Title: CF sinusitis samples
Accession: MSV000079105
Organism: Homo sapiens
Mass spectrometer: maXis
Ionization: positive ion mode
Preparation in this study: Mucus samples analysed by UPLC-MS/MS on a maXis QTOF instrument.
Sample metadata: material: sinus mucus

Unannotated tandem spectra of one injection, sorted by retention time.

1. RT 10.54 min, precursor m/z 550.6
dominant [>50%]: 550.6. major [20-50%]: 175.0, 230.9, 270.3, 298.9, 327.2. minor [5-20%]: 232.9, 266.0, 305.2, 348.9, 349.9, 486.4, 491.9, 516.3.

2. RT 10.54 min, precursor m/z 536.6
dominant [>50%]: 536.6, 536.6. major [20-50%]: 130.0, 159.0. minor [5-20%]: 160.0, 164.9, 228.0, 230.9, 233.1, 285.0, 299.1, 330.9, 392.9, 399.2.

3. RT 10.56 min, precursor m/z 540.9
dominant [>50%]: 201.0, 336.9. major [20-50%]: 541.1. minor [5-20%]: 135.0, 198.0, 202.0, 266.0, 266.1, 267.0, 271.0, 339.0, 395.5, 539.3, 540.8.

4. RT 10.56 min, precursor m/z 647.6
dominant [>50%]: 227.0, 647.6. major [20-50%]: 159.0, 201.0, 240.0, 282.3, 312.9, 330.9, 363.2, 366.9, 376.9, 385.2, 398.9, 647.5.

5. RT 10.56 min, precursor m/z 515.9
dominant [>50%]: 159.0, 174.9, 201.0, 211.2, 243.9, 267.1, 303.2, 330.9, 380.9, 402.8, 497.3, 498.2, 513.3, 516.3.

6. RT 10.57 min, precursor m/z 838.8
dominant [>50%]: 227.0, 362.9, 430.9, 498.9. major [20-50%]: 294.9, 295.0. minor [5-20%]: 86.1, 159.0, 201.0, 325.0, 431.9, 457.3, 647.6, 772.5.

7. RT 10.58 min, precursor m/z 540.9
dominant [>50%]: 201.0, 541.1. major [20-50%]: 135.0, 136.0, 159.0, 201.9, 248.9, 271.0, 537.6, 538.6. minor [5-20%]: 108.0, 131.0, 371.2, 540.9.

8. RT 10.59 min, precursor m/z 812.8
dominant [>50%]: 150.1, 201.0, 227.0. major [20-50%]: 135.0, 266.0, 294.9, 297.2, 317.1, 336.9, 349.0, 362.9, 404.9, 474.9, 810.6.

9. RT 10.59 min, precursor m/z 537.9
dominant [>50%]: 159.0, 201.0, 537.6. major [20-50%]: 103.0, 247.1, 254.3, 266.0, 277.2, 282.3, 282.3, 350.4, 366.3, 469.3, 488.8.

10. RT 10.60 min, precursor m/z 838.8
dominant [>50%]: 362.9, 430.9, 498.9. major [20-50%]: 227.0, 228.0, 294.9, 364.9. minor [5-20%]: 159.0, 184.1, 308.9, 438.9, 500.9, 712.8, 836.7.

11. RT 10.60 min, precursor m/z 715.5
dominant [>50%]: 647.6, 648.6. major [20-50%]: 133.0, 227.0, 242.9, 649.6. minor [5-20%]: 200.9, 240.0, 362.9, 363.9, 466.9, 613.9, 713.4, 713.6.

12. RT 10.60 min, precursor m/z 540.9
dominant [>50%]: 135.0, 201.0. major [20-50%]: 159.0, 227.0. minor [5-20%]: 103.0, 130.0, 150.1, 198.0, 295.2, 324.4, 350.9, 537.6, 538.6, 541.1.

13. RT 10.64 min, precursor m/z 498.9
dominant [>50%]: 159.0, 227.0. minor [5-20%]: 160.0, 228.0, 230.9, 239.1, 298.9, 300.9, 322.9, 391.3, 458.4, 496.3, 498.8, 499.3.

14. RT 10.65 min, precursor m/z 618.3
dominant [>50%]: 521.2. major [20-50%]: 315.1, 333.1, 522.2, 523.2. minor [5-20%]: 317.1, 334.1, 335.1, 524.2, 577.3, 578.3, 616.5. trace [<5%]: 201.0, 316.1.

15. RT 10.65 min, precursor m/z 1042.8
dominant [>50%]: 227.0, 430.9, 498.9, 634.9. major [20-50%]: 413.3, 453.9, 475.2, 571.9, 647.6, 770.6, 770.9, 772.8, 893.7, 952.9.

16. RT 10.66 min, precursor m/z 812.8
dominant [>50%]: 150.1, 227.0. major [20-50%]: 151.1, 152.1, 159.0, 271.0, 294.9, 336.9, 362.9, 401.9, 404.9, 746.5. minor [5-20%]: 150.1, 266.0.

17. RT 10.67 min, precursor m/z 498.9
dominant [>50%]: 159.0, 227.0. minor [5-20%]: 156.1, 156.9, 162.1, 176.6, 177.1, 195.1, 230.9, 265.1, 298.9, 381.2, 432.2, 455.2.

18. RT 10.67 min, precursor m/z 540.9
dominant [>50%]: 201.0. major [20-50%]: 266.0, 336.9. minor [5-20%]: 135.0, 227.0, 228.0, 268.9, 269.0, 271.0, 346.1, 398.9, 503.2, 538.4, 538.6.

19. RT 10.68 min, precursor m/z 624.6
dominant [>50%]: 227.0, 624.6. major [20-50%]: 201.0, 216.9, 237.1, 311.3, 340.4, 341.4, 358.4, 524.2, 560.5. minor [5-20%]: 177.0, 266.0, 479.2.

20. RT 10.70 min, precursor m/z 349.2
dominant [>50%]: 349.2. major [20-50%]: 143.0. minor [5-20%]: 275.1, 277.2.

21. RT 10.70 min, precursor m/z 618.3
dominant [>50%]: 227.0, 240.9, 333.1, 521.2, 522.2, 523.2. major [20-50%]: 150.1, 159.0, 198.1, 218.9, 283.3, 335.1, 336.9, 616.4.

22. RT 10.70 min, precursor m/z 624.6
dominant [>50%]: 227.0, 340.4, 624.6. major [20-50%]: 150.1, 159.0, 203.1, 215.1, 216.9, 217.0, 311.3, 312.3, 335.1, 520.6, 540.5.

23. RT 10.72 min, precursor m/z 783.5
dominant [>50%]: 184.1, 647.6, 648.6. major [20-50%]: 159.0, 227.0, 597.5, 722.5, 781.5. minor [5-20%]: 224.1, 399.2, 598.5, 602.8, 724.5, 780.6.

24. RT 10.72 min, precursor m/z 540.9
dominant [>50%]: 201.0. major [20-50%]: 130.0, 133.0, 135.0, 251.1, 269.0, 310.9, 311.1, 471.3, 492.6, 537.6, 538.4, 541.1, 541.3.

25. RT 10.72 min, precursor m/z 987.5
dominant [>50%]: 227.0. minor [5-20%]: 159.0, 183.0, 228.0, 354.1, 362.9, 423.9, 515.9, 647.6, 718.8, 763.3, 780.6, 799.8, 922.8.

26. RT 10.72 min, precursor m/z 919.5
dominant [>50%]: 227.0, 294.9. minor [5-20%]: 159.0, 201.0, 556.9, 587.5, 610.9, 647.6, 647.9, 738.8, 780.6, 781.6, 782.6, 903.5.

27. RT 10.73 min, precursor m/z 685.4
dominant [>50%]: 150.1, 685.4. major [20-50%]: 139.1, 159.0, 227.0, 230.9, 242.9, 266.0, 308.9, 402.0, 427.0, 472.4, 480.8, 685.6.

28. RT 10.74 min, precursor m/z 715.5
dominant [>50%]: 647.6. major [20-50%]: 648.6. minor [5-20%]: 201.0, 227.0, 273.1, 305.0, 466.9, 649.6. trace [<5%]: 240.0, 312.0, 329.2, 376.0, 435.9, 486.4.

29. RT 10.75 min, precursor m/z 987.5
dominant [>50%]: 362.9. major [20-50%]: 227.0. minor [5-20%]: 159.0, 271.0, 294.9, 321.2, 361.2, 525.3, 566.9, 718.9, 763.1, 899.2, 953.3, 967.2.

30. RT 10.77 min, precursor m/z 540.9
dominant [>50%]: 201.0. major [20-50%]: 159.0, 227.0, 254.3, 266.0, 268.3, 271.0, 322.9. minor [5-20%]: 130.0, 141.0, 150.1, 256.3, 282.3, 410.2.
